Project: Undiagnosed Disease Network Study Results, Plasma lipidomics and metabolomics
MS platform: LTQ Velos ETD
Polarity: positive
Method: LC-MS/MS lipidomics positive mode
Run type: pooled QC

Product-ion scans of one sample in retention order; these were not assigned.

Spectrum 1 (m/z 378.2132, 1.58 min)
small peaks (0-8%) | 287.1329
mid-size peaks (8-33%) | 85.1158	95.0698	101.0760	111.1038	122.9682	137.0932	142.1406	155.1248	171.1558	185.2025	231.0990	248.1469	256.9286	311.1041	315.0707	318.1259	332.0671	342.6789	343.2860
big peaks (33-100%) | 97.0610	99.0180	113.0342	115.1419	141.1355	157.0031	360.2326	361.1796

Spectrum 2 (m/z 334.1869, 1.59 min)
small peaks (0-8%) | 123.1204	131.1176	143.1588	163.1587	167.1888	187.1212	203.1780	204.1865	257.1237	271.0866	298.3129
mid-size peaks (8-33%) | 99.1286	101.0656	109.1096	111.1461	113.1336	115.1220	141.1421	149.0649	157.0846	169.0526	171.1314	274.2240	289.0434	299.2383
big peaks (33-100%) | 97.0166	316.2696	317.1497

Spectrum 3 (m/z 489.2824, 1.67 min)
small peaks (0-8%) | 245.2313	269.1072	301.1994	343.2315	413.4880	415.2897
mid-size peaks (8-33%) | 253.0472	271.0807	283.1897	335.2085	357.3358	359.2309	369.1226	389.1705	390.9619	401.2643	425.3000	426.2536	429.3241	431.0719	443.3636	444.3691	445.3141	453.2866	454.2827	480.8123
big peaks (33-100%) | 471.1703	472.2363

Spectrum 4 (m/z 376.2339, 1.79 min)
small peaks (0-8%) | 101.1008	109.0338	111.0394	113.0876	115.1136	123.0653	141.0605	153.1204	169.1568	171.0858	181.1316	183.1242	215.1642	246.1737	285.0288	299.1692	301.2138	316.1766	357.3378
mid-size peaks (8-33%) | 97.0472	313.2486	331.2601	358.3469	376.2293
big peaks (33-100%) | 99.0023	157.0439	341.0828	359.1582

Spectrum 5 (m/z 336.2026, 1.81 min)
small peaks (0-8%) | 99.1209	159.0983	171.0743	194.1359	208.1126	227.1453	231.1031	234.2013	243.2283	248.2630	274.2881	285.2744	290.2246	308.1902
mid-size peaks (8-33%) | 97.0804	101.0555	113.0121	115.1575	131.1168	157.1999	273.0952	276.2262	278.2688	291.2602	300.3055	301.2411
big peaks (33-100%) | 318.2938	319.2664

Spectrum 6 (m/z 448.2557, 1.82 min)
small peaks (0-8%) | 101.0905	125.0477	137.0804	155.1213	183.0300	187.1049	229.1775	243.0945	381.2844
mid-size peaks (8-33%) | 97.0826	99.0519	111.0373	113.1345	123.0500	141.0803	157.0562	169.1103	204.1466	301.2611	318.1993	371.2929	385.2741	397.2440	403.1520	429.4359	430.4465
big peaks (33-100%) | 413.1296	431.2262

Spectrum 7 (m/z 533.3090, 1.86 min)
mid-size peaks (8-33%) | 123.0560	271.1835	303.0712	347.2747	359.1309	360.1750	373.2172	415.4137	417.2353	419.2451	431.3071	433.2836	435.1039	445.3616	457.2635	459.2177	475.3691	487.3528	489.3028	497.0892	514.6602	521.7412
big peaks (33-100%) | 403.2040	473.2350	498.2510	515.3490	516.2688	524.8156

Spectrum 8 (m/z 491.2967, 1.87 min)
small peaks (0-8%) | 115.0777	125.0164	137.0771	139.0690	155.1428	181.1851	231.1233	248.1076	318.2822	441.2745	447.0428	456.5440
mid-size peaks (8-33%) | 111.0677	113.1033	123.0684	141.1051	157.0701	404.3421	415.1531	429.3676	432.2368	473.3367	483.6745
big peaks (33-100%) | 362.2487	457.3095	474.3917	475.2194	491.2951

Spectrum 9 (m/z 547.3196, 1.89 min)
small peaks (0-8%) | 447.2238	471.2227	538.8450
mid-size peaks (8-33%) | 303.1353	343.2696	344.9152	357.2238	361.2463	416.2237	427.2052	433.1715	449.1580	459.2986	470.3132	473.3547	484.3446	485.3366	487.3625	489.1879	496.3770	501.3895	503.2779	511.2708	512.3631	528.5748
big peaks (33-100%) | 417.2336	529.2928	530.2761

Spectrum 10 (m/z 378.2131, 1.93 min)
small peaks (0-8%) | 131.0775
mid-size peaks (8-33%) | 95.1181	101.0587	109.0952	111.1035	113.0210	125.1102	137.1468	139.0002	141.0705	142.1317	143.0749	181.1000	203.1641	231.1510	248.0943	256.9923	290.2441	315.1731	318.2481	343.2318
big peaks (33-100%) | 97.1257	99.0439	115.0430	123.1060	157.0415	360.0810	361.1637

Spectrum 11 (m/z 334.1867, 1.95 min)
small peaks (0-8%) | 139.0522	204.0581	211.2190	227.0824	257.1902	274.2787
mid-size peaks (8-33%) | 99.1299	101.0925	109.1488	113.0899	115.0360	123.1444	125.0845	131.0537	141.1254	149.1312	155.1958	157.0809	167.1240	171.1190	187.1368	215.1743	271.1615	289.2325	299.2062
big peaks (33-100%) | 169.0781	316.2352	317.0954

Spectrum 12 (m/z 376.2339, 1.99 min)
small peaks (0-8%) | 95.1311	101.1174	109.1205	111.0630	115.1016	123.1018	125.1590	141.0643	153.1839	165.1601	167.0371	171.1224	183.2067	271.1901	301.2083	316.2247	325.2671
mid-size peaks (8-33%) | 113.0482	169.0874	246.2135	299.1177	313.2417	331.1613	358.4115
big peaks (33-100%) | 99.0479	157.0622	341.2133	359.1939

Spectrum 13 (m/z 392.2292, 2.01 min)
small peaks (0-8%) | 101.1330	109.1338	111.0376	125.1144	127.0530	141.0948	169.1936	172.9818	187.1798	280.2306	333.2971	347.2563	373.2904
mid-size peaks (8-33%) | 97.0588	99.0367	113.1085	115.1272	123.0836	149.0646	157.0676	171.0584	262.1894	329.2476	332.1628	341.2304	357.2341
big peaks (33-100%) | 374.3052	375.1900

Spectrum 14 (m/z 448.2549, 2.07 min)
small peaks (0-8%) | 125.0570	127.0834	139.0887	141.1465	155.1502	171.1245	183.1314	187.0605	204.1113	381.3027	412.4786
mid-size peaks (8-33%) | 97.0700	99.0349	101.0426	109.1236	111.0704	113.1231	115.0602	123.0496	157.1038	169.0307	318.2101	371.1363	385.2066	403.2677	413.3109	430.3485
big peaks (33-100%) | 431.2256

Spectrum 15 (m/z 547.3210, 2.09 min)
small peaks (0-8%) | 236.9212	343.1410	347.1333	373.1521	403.3418	415.2344	431.3080	447.3159	451.0058	472.4464	483.3897	485.3885	511.3813
mid-size peaks (8-33%) | 449.1047	459.3622	470.3390	473.3148	489.4245	501.4663	503.3363	512.3021	515.3900	538.9457
big peaks (33-100%) | 417.3043	487.1751	529.1908	530.2327	547.3218

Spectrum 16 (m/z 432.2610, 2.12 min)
small peaks (0-8%) | 99.1301	123.1304	157.1574	289.1609	303.3043	313.1454	319.1219	329.3456	333.0718	335.0742	345.3333	356.2011	369.2772	370.2293	371.2394	382.3523	387.4383	388.2890	389.2133	391.1219	397.3866
mid-size peaks (8-33%) | 373.2767	375.3269	398.2949
big peaks (33-100%) | 415.2930	416.2778

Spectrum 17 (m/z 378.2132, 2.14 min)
small peaks (0-8%) | 125.1134
mid-size peaks (8-33%) | 95.1340	97.0752	101.1182	111.0433	123.1349	131.1105	139.0958	141.0476	142.1207	155.1299	159.0627	171.1374	231.1819	248.1620	280.0444	290.2495	315.1821	318.2271	327.2282	343.2526
big peaks (33-100%) | 99.0652	113.0575	115.1371	157.0666	360.3656	361.1841	378.2164

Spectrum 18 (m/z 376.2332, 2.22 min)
small peaks (0-8%) | 111.1423	115.0986	123.1593	125.1296	141.1568	155.0829	169.1504	171.1782	183.2257	215.2113	227.1619	246.1564	271.0953	316.1651	340.3465	357.4280
mid-size peaks (8-33%) | 99.0694	113.0491	299.2165	313.1711	331.1955	358.3476
big peaks (33-100%) | 157.0838	341.1834	359.2175

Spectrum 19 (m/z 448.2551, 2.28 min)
small peaks (0-8%) | 97.0045	101.0651	109.1310	111.0577	113.1373	123.1499	125.0814	127.1386	139.0802	141.1387	153.1352	343.1497	367.1918	381.2976	388.4148	429.4843
mid-size peaks (8-33%) | 99.0621	115.0671	157.0952	169.0360	318.2026	371.0878	385.1735	403.2299	413.1931	430.3033	448.2508
big peaks (33-100%) | 431.2168

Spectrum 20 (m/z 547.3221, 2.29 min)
small peaks (0-8%) | 133.0861	254.9984	345.1389	427.2119	441.1338	449.0427	470.2955	473.2876	483.3253	485.3463	502.2885
mid-size peaks (8-33%) | 176.9858	264.9548	309.0768	417.2328	459.3092	484.2676	487.3282	489.3541	501.3083	503.2426	511.2885	512.3742	515.3062	528.5978	538.9158
big peaks (33-100%) | 529.3245	530.2667

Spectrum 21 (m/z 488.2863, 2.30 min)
small peaks (0-8%) | 255.2215	283.1471	329.2653	359.2631	391.0190	401.3299	412.2826	415.2407	425.3221	426.2869	429.3012	431.3747	445.2475	453.1828	457.2267	477.8011
mid-size peaks (8-33%) | 443.3193	444.2719	454.1967
big peaks (33-100%) | 471.2052	472.2487	480.7930

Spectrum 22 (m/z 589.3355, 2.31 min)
small peaks (0-8%) | 97.0648	123.0421	181.0841	466.2359	467.2433
mid-size peaks (8-33%) | 114.0665	465.2273	571.2222
big peaks (33-100%) | 343.1661	464.2188

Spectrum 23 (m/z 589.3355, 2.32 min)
small peaks (0-8%) | 253.1988	490.8636	544.3240
mid-size peaks (8-33%) | 327.1941	391.2006	399.3078	401.2493	459.2641	466.2467	467.2929	495.1081	501.3351	525.5275	526.3254	529.3094	531.3839	543.3991	545.3981	553.2924	554.2950	557.2430	570.2682	580.4241
big peaks (33-100%) | 343.1597	464.1988	465.2368	571.2836	572.2389

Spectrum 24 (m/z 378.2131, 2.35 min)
small peaks (0-8%) | 109.1394	192.8985	287.3235	297.1684	301.2645
mid-size peaks (8-33%) | 85.1075	95.0927	111.0366	113.1372	123.1067	125.1320	139.1226	141.0648	159.1273	169.0525	171.1262	248.3105	315.1998	318.2117	332.3575	333.2728	343.1746	369.3991
big peaks (33-100%) | 97.0815	99.0143	157.1022	360.2642	361.1623

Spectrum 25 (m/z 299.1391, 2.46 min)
small peaks (0-8%) | 109.1457	123.1362	139.1352	155.1281	167.1512	169.1254	171.1809	193.2292	209.0948	221.2202	225.2079	235.2841	241.0399	243.1694	255.1163	257.1072	271.2304
mid-size peaks (8-33%) | 211.0987	239.2211	253.1219	263.1521	282.2673
big peaks (33-100%) | 199.0584	281.1507

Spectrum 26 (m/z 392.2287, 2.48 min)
small peaks (0-8%) | 101.0581	109.0019	125.1615	131.0410	141.1074	149.1127	167.1053	320.2698	346.2701
mid-size peaks (8-33%) | 97.0869	99.0836	111.0820	113.0304	115.1438	123.0970	127.1543	157.0262	169.1589	329.1701	332.2711	341.2953	356.3196	373.2750
big peaks (33-100%) | 337.0098	357.1953	374.2877	375.1586	384.2311

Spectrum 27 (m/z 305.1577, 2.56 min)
small peaks (0-8%) | 133.0506	159.1768	163.1948	174.9366	193.1715	199.2060	203.1852	209.1294	227.1566	231.1732	242.1183	243.2763	271.2810
mid-size peaks (8-33%) | 123.0524	191.1286	205.1133	217.1576	222.9845	245.0810	247.1185	259.2285	261.1756	263.2126	269.1730	273.0249	277.3009	288.2929
big peaks (33-100%) | 287.1209

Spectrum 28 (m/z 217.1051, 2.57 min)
small peaks (0-8%) | 95.1095	97.0356	101.1294	111.0751	123.1229	127.1459	133.1333	143.1649	147.1671	158.1477	175.9018
mid-size peaks (8-33%) | 129.0304	155.0869	157.0773	159.0749	175.1114	189.1970
big peaks (33-100%) | 173.1247	199.1250	217.1054

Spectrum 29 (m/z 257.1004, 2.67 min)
small peaks (0-8%) | 133.1061	137.0701	151.1768	169.1115	173.0828	179.0559	181.1274	183.1252	193.1491	195.1284	196.0501	199.0907	201.2056	209.0775	212.0591	215.1240	221.0951	224.0329	229.1111	240.1065
mid-size peaks (8-33%) | 159.0806	197.1557	211.1063	213.0683	225.0063
big peaks (33-100%) | 175.0395	239.0526	257.1026

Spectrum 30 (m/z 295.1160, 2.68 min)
small peaks (0-8%) | 125.0083	169.0744	177.1378	179.1093	193.1125	196.9228	209.0772	213.0621	234.2093	253.1020
mid-size peaks (8-33%) | 137.0600	165.0690	191.1208	195.1147	221.1485	223.0847	233.1396	249.1576	251.1117	259.2544	263.1571	276.1563
big peaks (33-100%) | 122.9949	181.1055	207.1264	235.1076	237.1177	277.1721

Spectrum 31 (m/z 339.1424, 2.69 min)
mid-size peaks (8-33%) | 123.0534	125.1088	137.1283	164.9986	179.0827	181.0515	191.0729	193.1113	195.1385	207.0648	221.2406	223.1157	225.0808	235.1830	237.2271	239.1101	265.1564	267.1712	277.1508	293.1806	295.0759	307.2018
big peaks (33-100%) | 209.0530	251.1108	257.0479	279.1089	281.0872	321.1479

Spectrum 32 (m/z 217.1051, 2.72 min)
small peaks (0-8%) | 107.0699	109.1151	121.1267	147.1746	158.0413	159.1507	175.9879	185.1433	198.1588
mid-size peaks (8-33%) | 135.0841	155.1594	157.1252	171.1205	189.1594	200.1891
big peaks (33-100%) | 173.0727	175.0253	199.0813

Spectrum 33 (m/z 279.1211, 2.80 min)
small peaks (0-8%) | 103.1273	137.1649	151.1056	164.9733	177.1468	179.1641	193.0883	197.1200	207.1584	217.1997	223.1729	237.0318	247.2104	262.1951
mid-size peaks (8-33%) | 123.0674	205.1227	219.0864	221.1343	233.0826	235.0890	243.0816	251.1419
big peaks (33-100%) | 191.1060	261.1277

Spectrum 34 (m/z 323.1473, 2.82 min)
small peaks (0-8%) | 177.1743	195.1046	205.0654	245.0767	281.1602
mid-size peaks (8-33%) | 123.0572	137.0395	164.9556	175.1435	179.1400	181.1154	191.1737	193.0980	207.1995	221.0666	249.0668	251.0280	261.1779	265.1221	277.0826	279.1590	287.1553	291.0910
big peaks (33-100%) | 209.0649	223.0720	235.1308	263.0748	305.0961

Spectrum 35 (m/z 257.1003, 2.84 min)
small peaks (0-8%) | 113.0974	123.1378	125.1291	131.0946	149.0976	151.1001	175.0787	193.1308	199.1328	201.1788	213.1447	224.1784	229.0785
mid-size peaks (8-33%) | 139.1284	167.1200	169.0861	183.0528	197.0868	211.1496	215.1432	221.0969	225.1927	238.1412	240.1658
big peaks (33-100%) | 159.0683	239.0892	257.1002

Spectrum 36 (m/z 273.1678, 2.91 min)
small peaks (0-8%) | 122.9728	145.0630	161.1489	173.1919	175.1790	185.1617	187.0944	191.1729	199.1860	201.2271	229.2518	241.1205
mid-size peaks (8-33%) | 169.1327	213.1562	215.1441	217.0841	227.2415	231.1606	245.2890
big peaks (33-100%) | 255.1388	256.1620

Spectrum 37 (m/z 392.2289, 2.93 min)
small peaks (0-8%) | 95.1055	101.0666	109.0335	141.0750	149.0307	153.0867	165.1011	171.0225	262.2151	280.1769	315.1845	373.2923
mid-size peaks (8-33%) | 97.0987	99.0192	111.0644	113.0779	115.0136	127.1092	157.0799	169.0551	329.2856	332.2238	341.2269	356.3573	357.1554	392.2238
big peaks (33-100%) | 374.3204	375.1788

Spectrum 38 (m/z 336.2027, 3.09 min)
small peaks (0-8%) | 99.1268	137.1014	157.1507	169.1554	173.2081	189.2331	206.1677	243.0251	273.1165	276.1831	280.1726	285.1455	294.3377	304.2043	308.2865
mid-size peaks (8-33%) | 97.0744	101.0689	113.0983	115.0719	123.0710	131.0116	248.2010	278.2988	290.2659	301.2517
big peaks (33-100%) | 277.1587	318.1826	319.1801

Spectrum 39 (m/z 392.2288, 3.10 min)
small peaks (0-8%) | 131.1296	139.1463	169.1865	243.2092	280.2144	287.1330	315.2574	332.3443	347.3422	356.3392
mid-size peaks (8-33%) | 97.0904	99.0330	101.1296	111.1516	123.0938	127.0719	148.9777	157.1626	171.1346	203.0687	204.1558	329.1079	341.2153	373.1089
big peaks (33-100%) | 337.0185	357.2321	374.2786	375.1836

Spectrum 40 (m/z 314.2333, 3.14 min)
small peaks (0-8%) | 135.1371	296.2596
mid-size peaks (8-33%) | 85.0005	153.1251	297.1171
big peaks (33-100%) | 255.1094	314.2314

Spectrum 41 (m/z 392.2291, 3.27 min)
small peaks (0-8%) | 101.0461	141.1268	149.0223	262.1924	280.2008	346.3392	356.2231
mid-size peaks (8-33%) | 97.0721	109.0595	111.1267	115.1251	123.0796	125.0702	127.1358	157.1055	169.1545	171.1620	315.2134	329.1729	334.1839	341.2104	347.2363	373.3820
big peaks (33-100%) | 99.0971	113.0356	357.1683	374.3687	375.1906

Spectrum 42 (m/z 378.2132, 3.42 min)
small peaks (0-8%) | 334.3163
mid-size peaks (8-33%) | 85.0652	109.1370	125.0249	131.0933	137.1029	139.0944	141.1038	155.1156	170.8981	231.1240	290.2311	301.2069	315.2497	318.1549	333.1876	336.3151	359.1518
big peaks (33-100%) | 99.0292	111.0563	113.1209	115.0405	123.1038	157.1417	248.2560	343.2278	360.2195	361.1653

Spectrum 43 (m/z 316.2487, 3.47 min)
small peaks (0-8%) | 239.1152	281.2107	298.2514
mid-size peaks (8-33%) | 85.0495	155.1059	299.1516
big peaks (33-100%) | 257.1842	316.2464

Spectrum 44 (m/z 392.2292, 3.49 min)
small peaks (0-8%) | 125.1269	139.0812	153.1203	262.2816	280.0503	315.1569	346.2655
mid-size peaks (8-33%) | 97.0958	99.1069	101.0801	109.1346	111.0828	113.0270	115.0430	123.1584	141.1049	149.0572	157.1426	169.0654	171.1279	329.1101	332.1781	341.1902	347.2675	357.1951	373.3854
big peaks (33-100%) | 374.2646	375.1214

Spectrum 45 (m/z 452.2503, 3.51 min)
mid-size peaks (8-33%) | 97.1348	101.0409	115.1005	123.0266	141.1502	157.0949	179.1840	265.1834	279.1512	293.2459	294.2592	321.1345	322.2111	363.2571	389.2373	391.3687	392.2483	393.2260	394.3463	406.2233	407.2358	416.9646	418.0668
big peaks (33-100%) | 99.0352	113.0330	433.3194	434.2778	435.2199

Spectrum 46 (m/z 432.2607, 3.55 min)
small peaks (0-8%) | 97.0465	99.0686	111.0601	113.0705	123.0549	169.1455	171.0687	227.1298	302.2587	355.1971	369.2196	381.3177	413.6696
mid-size peaks (8-33%) | 387.2294	397.2494
big peaks (33-100%) | 415.2540

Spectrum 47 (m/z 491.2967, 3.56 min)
small peaks (0-8%) | 138.9645	179.1079	227.1052	229.0832	318.2220	319.1674	417.2789	425.2148	431.3064	456.3936
mid-size peaks (8-33%) | 111.0370	113.1017	115.0783	123.0332	125.0890	141.0325	155.0104	157.0786	223.1799	415.1124	429.2735	432.2523	447.2594	473.2957
big peaks (33-100%) | 362.1871	457.2380	474.4056	475.2433

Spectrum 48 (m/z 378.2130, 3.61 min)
mid-size peaks (8-33%) | 85.0218	95.0424	101.0702	111.1236	123.0268	125.1242	131.0745	137.1382	139.1364	155.1656	159.1273	171.1695	180.9596	231.0483	256.9927	280.2322	295.1810	318.1379	343.1791
big peaks (33-100%) | 97.0336	99.0857	113.0607	115.1371	141.1336	157.0947	248.1752	360.2961	361.1722

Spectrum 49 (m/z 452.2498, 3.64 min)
mid-size peaks (8-33%) | 95.0363	96.9663	101.1112	109.0947	111.0489	115.1390	131.0095	140.8864	157.1130	278.2669	322.1632	363.2896	364.2145	389.3898	391.2677	392.2677	394.2521	395.2202	407.3124	416.3779	417.2207	418.3219
big peaks (33-100%) | 99.0261	113.0001	123.1027	433.4276	434.3508	435.3473

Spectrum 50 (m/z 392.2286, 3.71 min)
small peaks (0-8%) | 101.1134	127.1337	185.1229	219.2081	315.2350	347.3722
mid-size peaks (8-33%) | 97.0709	99.0778	111.0798	113.1550	115.1120	123.0714	125.1188	139.1322	149.0726	157.0456	171.1913	262.2100	280.1943	329.2981	332.0626	341.2687	346.3787	356.4335
big peaks (33-100%) | 357.2177	374.2910	375.1839	392.2328

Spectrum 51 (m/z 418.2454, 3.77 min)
small peaks (0-8%) | 123.0667	127.1417	137.0559	169.1124	259.1505	303.0135	305.1993	317.1768	319.1324	323.2694	331.2851	341.2834	356.3870	357.3316	361.2568	363.2256	374.1929	377.2978	387.2628
mid-size peaks (8-33%) | 275.2628	321.1872	359.2243	373.2877	375.2049	383.3571	384.2885
big peaks (33-100%) | 401.2067	402.1913
